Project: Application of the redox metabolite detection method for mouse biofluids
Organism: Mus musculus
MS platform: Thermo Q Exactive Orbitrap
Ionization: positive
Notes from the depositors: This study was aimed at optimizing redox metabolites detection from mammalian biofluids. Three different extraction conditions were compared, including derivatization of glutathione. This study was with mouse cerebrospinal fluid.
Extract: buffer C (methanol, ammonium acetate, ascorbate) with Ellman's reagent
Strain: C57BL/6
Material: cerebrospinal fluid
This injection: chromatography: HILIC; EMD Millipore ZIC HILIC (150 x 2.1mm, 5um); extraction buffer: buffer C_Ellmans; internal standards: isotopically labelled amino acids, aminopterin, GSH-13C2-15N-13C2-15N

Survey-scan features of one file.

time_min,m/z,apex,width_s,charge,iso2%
11.54,165.087,3.7e5,9,-,-
11.54,414.005,3.2e5,9,-,-
11.54,147.076,2.6e5,9,-,-
11.54,132.077,1.4e5,9,-,-
11.58,114.091,5.1e5,28,-,-
11.58,123.040,3.0e5,202,-,-
11.65,156.948,1.6e5,18,-,-
11.76,284.196,1.8e5,57,-,-
11.76,602.020,1.6e5,22,1,-
11.80,135.101,4.4e5,68,-,-
11.83,619.166,2.2e5,13,1,-
11.87,74.096,5.1e6,11,-,-
11.90,142.938,2.8e5,18,-,-
11.90,164.920,2.2e5,20,-,-
11.90,262.887,1.5e5,15,-,-
11.98,180.086,6.2e5,48,1,-
11.98,162.076,5.0e5,48,1,-
11.98,203.150,1.5e5,22,-,-
12.01,74.096,5.3e6,11,-,-
12.12,320.001,1.6e5,24,-,-
12.12,234.077,1.5e5,26,-,-
12.20,243.965,5.6e5,24,1,4
12.20,464.940,1.6e5,20,-,-
12.20,283.957,1.3e5,28,-,-
12.23,414.005,3.1e5,9,-,-
12.23,165.087,2.8e5,9,-,-
12.23,147.076,1.8e5,9,-,-
12.31,74.096,4.6e6,11,-,-
12.34,135.101,4.1e5,22,-,-
12.38,74.096,5.6e6,11,-,-
12.56,74.096,5.8e6,15,-,-
12.60,165.087,1.3e5,13,-,-
12.67,135.101,4.0e5,9,-,-
12.71,164.128,1.4e5,37,-,-
12.74,74.096,5.3e6,18,-,-
12.82,189.160,8.2e5,22,1,-
12.93,135.102,4.2e5,22,-,-
12.93,164.067,1.6e5,366,-,-
12.93,116.071,1.5e5,22,-,-
12.93,133.097,1.4e5,20,-,-
12.96,191.139,4.4e5,20,1,-
13.00,139.018,1.2e5,90,-,-
13.11,74.096,4.9e6,9,-,-
13.22,414.006,7.2e5,9,-,-
13.25,74.096,5.2e6,15,-,-
13.36,161.128,1.4e5,22,-,-
13.44,135.102,4.0e5,11,-,-
13.47,123.040,2.7e5,267,-,-
13.55,74.096,5.6e6,11,-,-
13.69,74.096,5.0e6,20,-,-
13.69,114.091,4.8e5,13,-,-
13.76,157.170,1.8e5,82,-,-
13.91,135.101,4.1e5,26,-,-
14.05,147.113,1.2e6,11,1,-
14.05,414.006,2.2e5,10,1,-
14.12,74.096,8.1e6,20,-,-
14.12,130.086,8.4e5,21,1,-
14.12,155.127,5.7e5,22,-,-
14.12,137.103,2.8e5,22,-,-
14.22,246.181,1.7e5,23,1,-
14.40,175.119,7.6e5,6,-,-
14.47,74.096,7.1e6,12,-,-
14.47,277.199,1.3e5,571,-,-
14.50,175.119,2.3e6,6,-,-
14.55,135.102,4.0e5,29,-,-
14.57,74.096,7.7e6,12,-,-
14.60,175.119,4.3e6,6,-,-
14.70,175.119,5.7e6,9,1,-
14.70,114.091,5.5e5,55,-,-
14.70,430.000,1.6e5,23,-,-
14.75,135.101,4.7e5,26,-,-
14.75,149.023,2.9e5,77,-,-
14.75,97.991,1.5e5,583,-,-
14.82,74.096,8.2e6,15,-,-
14.82,185.127,5.5e6,29,-,-
14.82,184.124,2.8e5,30,-,-
14.85,139.123,7.1e5,35,-,-
14.92,171.149,8.3e5,330,-,-
14.92,114.091,5.4e5,27,-,-
15.03,74.096,7.9e6,6,-,-
15.03,798.998,1.3e5,24,1,-
15.15,74.096,8.0e6,12,-,-
15.23,74.096,6.8e6,6,-,-
15.23,139.123,7.7e5,18,-,-
15.25,135.101,4.4e5,32,-,-
15.38,139.123,8.6e5,14,-,-
15.55,74.096,8.4e6,26,-,-
15.55,139.123,9.5e5,6,-,-
15.55,111.092,3.0e5,232,-,-
15.63,135.101,4.0e5,21,-,-
15.96,135.101,4.4e5,14,-,-
15.98,114.091,5.3e5,36,-,-
16.03,139.123,9.7e5,21,-,-
16.21,135.102,4.1e5,12,-,-
16.23,139.123,9.1e5,14,-,-
16.36,114.091,5.3e5,23,-,-
16.51,74.096,6.7e6,15,-,-
16.61,139.123,1.0e6,14,-,-
16.61,114.091,4.9e5,11,-,-
16.63,135.101,4.0e5,9,-,-
16.79,114.091,5.8e5,18,-,-
16.81,74.096,6.1e6,6,-,-
16.86,440.943,1.7e5,44,1,-
16.94,414.005,2.0e5,32,-,-
16.99,139.123,9.9e5,24,-,-
17.01,74.096,6.5e6,15,-,-
17.01,114.091,5.2e5,11,-,-
17.19,114.091,5.5e5,9,-,-
17.29,135.102,4.5e5,45,-,-
17.34,74.096,6.4e6,54,-,-
17.34,139.123,1.0e6,11,-,-
17.34,114.091,5.0e5,9,-,-
17.34,339.264,2.5e5,336,-,-
17.44,139.123,1.1e6,35,-,-
17.56,114.091,5.0e5,18,-,-
17.87,135.102,3.7e5,21,-,-
17.87,143.040,2.8e5,146,-,-
17.92,114.091,5.0e5,9,-,-
17.99,135.101,3.8e5,8,-,-
18.04,139.123,9.4e5,12,-,-
18.04,182.165,3.1e5,290,-,-
18.04,194.085,1.8e5,278,-,-
18.07,374.903,1.2e5,244,-,-
18.09,197.017,1.2e5,173,-,-
18.12,74.096,6.6e6,6,-,-
18.12,114.091,5.5e5,12,-,-
18.12,135.101,3.9e5,11,-,-
18.22,198.001,1.5e5,204,-,-
18.24,139.123,9.2e5,8,-,-
18.24,143.040,3.1e5,44,-,-
18.29,74.096,5.5e6,15,-,-
18.29,114.091,4.8e5,8,-,-
18.37,114.091,5.1e5,8,-,-
18.42,74.096,5.6e6,9,-,-
18.42,139.123,9.3e5,21,-,-
18.44,114.091,5.0e5,8,-,-
18.55,135.101,3.8e5,8,-,-
18.62,111.092,2.8e5,57,-,-
18.65,114.091,4.9e5,9,-,-
18.67,74.096,5.1e6,9,-,-
18.67,139.123,9.9e5,11,-,-
18.82,128.953,1.0e6,48,-,-
18.87,135.102,4.2e5,17,-,-
18.90,113.107,5.2e5,287,-,-
18.95,296.926,1.7e5,121,-,-
18.97,139.123,1.0e6,36,-,-
18.97,114.091,5.2e5,8,-,-
18.97,143.040,3.5e5,29,-,-
19.00,128.953,1.9e6,11,-,-
19.05,202.921,1.9e5,72,-,-
19.05,186.944,1.4e5,36,1,-
19.07,218.949,1.3e5,45,-,-
19.07,140.971,1.2e5,32,-,-
19.12,114.091,5.5e5,23,-,-
19.12,308.885,1.2e5,15,-,-
19.27,135.101,4.0e5,26,-,-
19.35,74.096,3.7e6,6,-,-
19.45,74.096,4.3e6,21,-,-
19.50,180.964,1.6e5,78,-,-
19.53,140.971,2.3e5,75,-,-
19.53,541.819,1.8e5,47,-,-
19.55,234.077,2.9e5,59,-,-
19.55,464.882,2.1e5,33,-,-
19.55,212.032,2.0e5,44,-,-
19.55,605.791,1.6e5,50,-,-
19.55,316.188,1.3e5,69,1,-
19.58,486.864,2.4e5,33,-,-
19.58,128.957,1.9e5,24,-,-
19.60,486.838,9.7e5,41,-,-
19.60,208.938,9.1e5,32,-,-
19.60,314.902,5.4e5,33,-,-
19.60,135.101,4.7e5,26,-,-
19.60,658.773,4.7e5,47,1,-
19.60,530.828,4.0e5,41,-,-
19.60,592.802,3.8e5,48,-,-
19.60,128.958,3.1e5,33,-,-
19.60,698.791,2.6e5,44,-,-
19.60,720.774,2.5e5,47,-,-
19.60,420.866,2.3e5,42,-,-
19.60,354.894,2.2e5,36,-,-
19.60,804.757,1.9e5,47,-,-
19.60,782.774,1.8e5,45,-,-
19.63,380.874,2.0e6,36,1,2
19.63,114.091,5.8e5,29,-,-
19.63,358.892,3.2e5,39,-,-
19.63,676.810,2.3e5,45,-,-
19.63,128.947,1.5e5,17,-,-
19.63,665.819,1.2e5,39,-,-
19.65,128.959,2.6e5,9,-,-
19.68,128.953,4.2e7,32,1,-
19.68,234.917,8.5e6,32,1,-
19.68,274.910,6.5e6,33,1,-
19.68,168.946,4.1e6,33,1,-
19.68,340.881,3.0e6,33,-,-
19.68,402.882,6.4e5,33,1,-
19.68,296.917,5.5e5,32,1,-
19.68,636.792,3.8e5,47,-,-
19.68,508.846,3.2e5,36,-,-
19.68,526.883,1.2e5,33,-,-
19.70,128.949,3.8e5,17,-,-
